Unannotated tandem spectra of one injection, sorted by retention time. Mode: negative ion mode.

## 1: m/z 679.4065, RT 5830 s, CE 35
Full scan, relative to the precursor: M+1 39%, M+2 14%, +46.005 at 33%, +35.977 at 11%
strong (>30%): 277.2592 635.2050
medium (5-30%): 211.2151 249.2327 253.0144 401.2887 415.4642 419.2052 429.2573 447.3497 485.0162 513.1134 575.4275 605.3608 616.8171 633.0607 660.9870 661.7210
weak (<5%): 279.7803 449.5377 461.2756 545.4775 592.9864 601.7076 619.5963 643.6345 649.6014 656.4846

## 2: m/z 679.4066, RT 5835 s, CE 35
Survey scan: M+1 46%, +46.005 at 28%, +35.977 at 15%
strong (>30%): 277.1910 635.1605 660.8439
medium (5-30%): 211.0591 249.2641 253.0550 401.3762 409.2642 415.4133 419.2957 429.3436 447.1356 513.1554 537.6053 593.2558 605.4409 617.6747 633.2551 643.9566 658.9426 661.7803
weak (<5%): 277.7944 443.1703 587.4572 609.9339 614.8322 643.1151 645.6877

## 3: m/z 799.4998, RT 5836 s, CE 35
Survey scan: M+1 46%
strong (>30%): 413.3284 431.3953 487.3664 505.3476
medium (5-30%): 725.3762
weak (<5%): 285.0878 755.5732

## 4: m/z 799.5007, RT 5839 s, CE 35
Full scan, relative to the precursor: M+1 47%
strong (>30%): 413.3090 487.3381 505.3254
medium (5-30%): 311.2329 431.3886 725.5389
weak (<5%): 345.4199 707.4450 781.7150

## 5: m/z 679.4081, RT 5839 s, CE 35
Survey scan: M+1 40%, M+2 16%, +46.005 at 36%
strong (>30%): 211.1189 249.2596 277.2582 401.0257 443.3881 513.0594 635.5225 660.7507 661.6728
medium (5-30%): 235.0901 419.2249 429.0502 447.3422 460.9508 485.1312 489.3962 505.8373 523.6275 565.1765 579.5003 599.7372 605.1558 611.3395 615.1858 617.7350 633.6005 634.9204 649.8412

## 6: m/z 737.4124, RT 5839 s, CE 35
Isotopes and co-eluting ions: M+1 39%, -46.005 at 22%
strong (>30%): 691.3415
medium (5-30%): 277.3164 690.7379 718.9186 719.8028
weak (<5%): 279.1541 458.5121 475.9838 579.0862 676.7051 692.8591 693.7105 706.8935

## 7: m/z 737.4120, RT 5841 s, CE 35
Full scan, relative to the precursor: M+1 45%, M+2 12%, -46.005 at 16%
strong (>30%): 691.2021
medium (5-30%): 277.2666 513.0432 692.5671 718.6495
weak (<5%): 669.1597 677.5757 701.0193 719.4097

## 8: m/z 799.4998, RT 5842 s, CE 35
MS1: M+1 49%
strong (>30%): 413.2935 487.3696 505.3125
medium (5-30%): 311.3335 345.3044 431.3688 725.6050
weak (<5%): 506.0914 627.5546 707.5689 715.4678 755.2295 759.1353

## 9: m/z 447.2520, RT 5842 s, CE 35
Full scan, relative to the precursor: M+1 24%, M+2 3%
strong (>30%): 280.2716
medium (5-30%): 279.2656
weak (<5%): 431.2066 433.3046

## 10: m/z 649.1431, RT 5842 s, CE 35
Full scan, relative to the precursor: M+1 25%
strong (>30%): 605.2853
medium (5-30%): 563.4951 564.1380 593.0427 603.4646 604.5745 631.2803 631.8930 633.6518
weak (<5%): 301.2757 311.3307 479.7162 489.3831 506.0988 516.6279 519.2816 539.6125 545.9168 561.3757 587.8539 589.5710 591.5506 594.2241 595.3890 607.6597 613.6571

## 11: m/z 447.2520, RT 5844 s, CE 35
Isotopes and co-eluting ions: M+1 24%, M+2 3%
strong (>30%): 279.2661

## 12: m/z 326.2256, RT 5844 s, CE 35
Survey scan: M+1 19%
strong (>30%): 134.9860 182.9946 184.0784 242.1437 257.1328
medium (5-30%): 174.1978 175.0231 185.1416 189.0782 197.0088 198.0781 199.0406 258.1530 281.3192
weak (<5%): 170.0583 172.1447 188.2243 202.0028 211.2179 215.1133 225.0744 239.1526 241.0156 253.9054 261.2897 262.2221 270.0559 282.2158

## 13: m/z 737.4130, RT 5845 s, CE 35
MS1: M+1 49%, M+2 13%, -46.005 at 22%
strong (>30%): 691.2994
medium (5-30%): 277.2853 718.6752 719.6261
weak (<5%): 223.1154 253.1524 279.2456 465.4068 476.3668 513.2386 595.7774 613.0937 655.7697 672.8318 677.2280 693.0010 693.7690 700.9694

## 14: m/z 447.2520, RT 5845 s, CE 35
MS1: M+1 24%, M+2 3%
strong (>30%): 279.3040 280.2697
weak (<5%): 431.3912

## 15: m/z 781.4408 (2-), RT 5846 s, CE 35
strong (>30%): 735.4047
medium (5-30%): 277.1663 281.1570 475.3742 499.4431 717.4423 721.4355 762.4777 763.4233
weak (<5%): 221.1924 269.3027 311.2119 381.0795 448.5450 457.2197 512.9132 559.6239 565.2415 592.8414 631.3920 709.6242 745.4804 760.1656 761.1959

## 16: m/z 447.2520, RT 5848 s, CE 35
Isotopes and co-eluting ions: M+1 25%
strong (>30%): 279.2310

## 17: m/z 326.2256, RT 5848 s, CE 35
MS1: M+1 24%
strong (>30%): 135.0024 183.0100 183.9833 242.1952
medium (5-30%): 170.0818 173.9737 175.0847 185.0979 189.1211 197.0872 198.0424 239.1686 257.2234 258.3138 261.2056 281.3260 307.3157
weak (<5%): 107.0837 176.2236 199.1065 225.0163 226.1008 253.2467 255.1990 265.3292 282.1812 308.2006 311.1938

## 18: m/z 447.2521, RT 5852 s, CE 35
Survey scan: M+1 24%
strong (>30%): 279.2426

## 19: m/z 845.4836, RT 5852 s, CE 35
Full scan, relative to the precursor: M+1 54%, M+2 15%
strong (>30%): 699.4960
medium (5-30%): 553.5045 681.5786 781.0385
weak (<5%): 535.4764

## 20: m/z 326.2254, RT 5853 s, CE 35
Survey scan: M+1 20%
strong (>30%): 134.9868 174.0140 183.0429
medium (5-30%): 175.0754 184.0223 185.1279 189.0424 196.8782 199.1132 242.2125 253.2476 257.0951 258.2287 261.2704 281.3505 307.2808 309.1269
weak (<5%): 147.0180 170.0711 170.9808 198.0331 202.0880 204.2072 226.1182 239.2356 262.1483 308.2269 311.0619

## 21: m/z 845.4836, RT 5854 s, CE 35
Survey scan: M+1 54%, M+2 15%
strong (>30%): 699.6055 700.4587
medium (5-30%): 553.5241 554.5698 682.6346
weak (<5%): 535.8046 536.5268 681.6760

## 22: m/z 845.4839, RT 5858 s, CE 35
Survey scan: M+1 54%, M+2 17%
strong (>30%): 699.4171
medium (5-30%): 553.4947 681.5235
weak (<5%): 535.5336 780.9286

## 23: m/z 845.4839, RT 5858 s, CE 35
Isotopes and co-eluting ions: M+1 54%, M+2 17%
strong (>30%): 699.4604 700.4234
medium (5-30%): 553.4883 554.6053
weak (<5%): 535.4138 536.3644 681.7787 682.5565

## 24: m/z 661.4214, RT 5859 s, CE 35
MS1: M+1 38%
strong (>30%): 201.1614 279.2463 477.3036
medium (5-30%): 255.1573 576.9977 614.8493 617.4221 641.1548 643.1883 644.0983
weak (<5%): 205.2464 269.1346 311.2873 345.1899 398.9875 415.2032 491.4443 509.2778 515.2183 555.6063 601.5210 615.7072 626.4722 645.4025

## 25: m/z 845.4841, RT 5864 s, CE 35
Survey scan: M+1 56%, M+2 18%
strong (>30%): 699.5040
medium (5-30%): 535.4676 553.5253 681.5117
weak (<5%): 781.0396

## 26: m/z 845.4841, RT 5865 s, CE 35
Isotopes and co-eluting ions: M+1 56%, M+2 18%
strong (>30%): 699.4562 700.5505
medium (5-30%): 553.5029 554.5967 682.6077
weak (<5%): 535.4338 536.5813 681.6766

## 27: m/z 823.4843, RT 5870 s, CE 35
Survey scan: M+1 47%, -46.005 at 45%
strong (>30%): 779.4868 786.4604 787.5465 791.5942
medium (5-30%): 293.0475 523.7264 527.3690 547.2656 562.4972 567.1913 634.6271 648.2415 651.3609 654.6473 691.6180 704.9827 718.2042 719.7061 723.6474 727.1237 737.4375 755.8250 762.2142 764.3555 772.9013 777.6178 803.2387 806.2158

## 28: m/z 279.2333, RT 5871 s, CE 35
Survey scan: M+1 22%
strong (>30%): 235.1758 237.1727 263.2023
medium (5-30%): 98.9450 106.8577 155.1572 165.1541 177.1059 208.8344 210.2587 211.0020 212.8465 219.2563 243.1680

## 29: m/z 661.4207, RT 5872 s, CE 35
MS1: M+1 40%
strong (>30%): 201.1867 279.2505 477.3506
medium (5-30%): 614.8947 643.4459
weak (<5%): 215.0317 311.2250 325.3429 381.2745 459.4742 479.1828 516.5645 540.1931 541.1013 563.1721 567.4606 575.9948 587.2082 593.1362 603.8308 617.1197 625.3883 629.3572 640.2875 644.9515

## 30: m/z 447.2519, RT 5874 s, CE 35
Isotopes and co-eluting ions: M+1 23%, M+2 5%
strong (>30%): 279.2601

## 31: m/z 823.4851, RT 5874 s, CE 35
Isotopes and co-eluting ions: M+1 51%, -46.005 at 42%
strong (>30%): 249.2453 483.0352 492.3862 555.3273 679.0878 719.2552 778.8294 787.1141 802.5671 805.5869
medium (5-30%): 238.9901 279.2030 281.2468 472.9500 479.2096 495.0586 498.3360 579.3381 593.3054 672.7646 691.9514 695.2748 705.1436 713.4951 771.7266 787.7173 794.9424 804.2327

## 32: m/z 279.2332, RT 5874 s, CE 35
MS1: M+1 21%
strong (>30%): 261.2687
medium (5-30%): 233.1219 235.1279 259.1304
weak (<5%): 237.1071 251.2876

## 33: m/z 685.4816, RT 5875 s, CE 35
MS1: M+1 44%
strong (>30%): 279.3425
medium (5-30%): 255.3081 423.2757
weak (<5%): 424.2822

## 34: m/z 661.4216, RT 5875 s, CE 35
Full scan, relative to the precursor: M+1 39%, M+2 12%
strong (>30%): 201.1331 279.2773 477.2585
medium (5-30%): 563.2313 615.3163 617.4863 643.4395
weak (<5%): 281.1123 311.1495 339.4149 363.1931 381.2152 383.2114 399.2545 453.3915 459.3884 513.2862 533.5209 573.6362 574.6263 599.4523 616.5922 626.4954 640.6404 641.8781 645.3527

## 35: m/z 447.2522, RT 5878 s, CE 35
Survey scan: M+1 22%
strong (>30%): 279.2197

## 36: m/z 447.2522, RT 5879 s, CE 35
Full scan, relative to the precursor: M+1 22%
strong (>30%): 279.3038 280.2701
weak (<5%): 185.0896 431.3399

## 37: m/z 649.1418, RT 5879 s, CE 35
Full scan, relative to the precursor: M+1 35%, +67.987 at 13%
strong (>30%): 605.2905
medium (5-30%): 587.5809 591.4658 631.1463 631.9199
weak (<5%): 445.2982 557.4948 585.6675 589.6544 603.6898 606.2062 613.5422 621.7390 633.6295

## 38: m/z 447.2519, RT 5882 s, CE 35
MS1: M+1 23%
strong (>30%): 279.2519

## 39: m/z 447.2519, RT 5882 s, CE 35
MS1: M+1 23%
strong (>30%): 279.2823 280.2775
medium (5-30%): 431.3343

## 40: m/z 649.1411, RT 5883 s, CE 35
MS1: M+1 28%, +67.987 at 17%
strong (>30%): 605.3159
medium (5-30%): 421.4790 569.5570 588.1768 593.6426 604.0657 620.5601 630.6406 631.6439 633.7228
weak (<5%): 285.1927 287.3314 378.7762 431.1619 479.5793 535.2912 545.2015 548.9972 559.9622 563.4765 565.5179 567.5127 575.1366 594.5937 603.0840 614.0314 621.3936 635.1866

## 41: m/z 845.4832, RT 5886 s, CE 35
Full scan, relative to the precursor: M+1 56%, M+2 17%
strong (>30%): 699.4435
medium (5-30%): 535.4247 553.5078 781.0159
weak (<5%): 681.3537

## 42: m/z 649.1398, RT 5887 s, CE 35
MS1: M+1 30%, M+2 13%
strong (>30%): 604.7460 605.4326
medium (5-30%): 434.2908 507.7056 519.7209 520.5871 545.3134 587.5563 588.7378 589.6072 595.3681 602.3397 603.2725 610.9351 613.4435 630.7399 631.5729
weak (<5%): 313.0715 394.1249 395.1136 544.5429 546.5566 561.7712 563.1343 577.1807 581.3947 593.3757 633.3596

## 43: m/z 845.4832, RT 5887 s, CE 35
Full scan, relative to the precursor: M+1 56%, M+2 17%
strong (>30%): 699.5623 700.4793
medium (5-30%): 553.4252 554.5474 682.4797
weak (<5%): 535.5312 536.3315 781.9029 828.0722

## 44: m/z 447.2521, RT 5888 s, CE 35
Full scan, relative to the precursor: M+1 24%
strong (>30%): 280.2749
medium (5-30%): 279.3155
weak (<5%): 431.3731

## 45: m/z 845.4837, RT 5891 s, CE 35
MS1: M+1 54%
strong (>30%): 699.4750
medium (5-30%): 553.5574 681.4583 780.9516
weak (<5%): 535.5514

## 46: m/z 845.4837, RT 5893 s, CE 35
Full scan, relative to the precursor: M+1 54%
strong (>30%): 699.5269 700.5603
medium (5-30%): 553.4780 554.4913 682.5110
weak (<5%): 535.4905 536.5688 681.5133 781.9968

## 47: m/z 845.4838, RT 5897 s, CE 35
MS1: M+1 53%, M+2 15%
strong (>30%): 699.4562
medium (5-30%): 553.4552 681.4763
weak (<5%): 535.4556 780.9727

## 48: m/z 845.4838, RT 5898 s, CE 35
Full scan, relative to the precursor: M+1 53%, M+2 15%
strong (>30%): 699.4711 700.4450
medium (5-30%): 553.4424 554.4900
weak (<5%): 535.4036 536.5287 681.3905 682.5187 781.9925

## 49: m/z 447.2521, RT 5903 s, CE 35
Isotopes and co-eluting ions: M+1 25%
strong (>30%): 279.2711

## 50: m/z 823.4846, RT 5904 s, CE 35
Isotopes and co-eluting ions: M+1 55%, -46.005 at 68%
strong (>30%): 326.3021 337.2471 439.1765 464.9940 493.1916 714.2578 718.9586 779.1519 785.4563 786.7416 787.5983 789.8429 791.9034 804.7919 805.7120
medium (5-30%): 279.2367 321.1000 467.5362 478.3608 479.4211 493.8632 565.6434 673.8981 678.7878 759.6523 762.5829 763.8230 777.6472

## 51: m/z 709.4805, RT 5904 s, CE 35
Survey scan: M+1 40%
strong (>30%): 279.2499
medium (5-30%): 447.2888
weak (<5%): 448.2089 691.2596 691.9423

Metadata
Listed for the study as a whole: Petroselinum crispum, blank sample
Mass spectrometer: LTQ-FT (Thermo Fisher Scientific)
Sample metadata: organism: Petroselinum crispum; cultivar: Paramount; tissue: shoot; treatment: greenhouse grown, 15N labeled
Dataset: LC-MS analysis of parsley
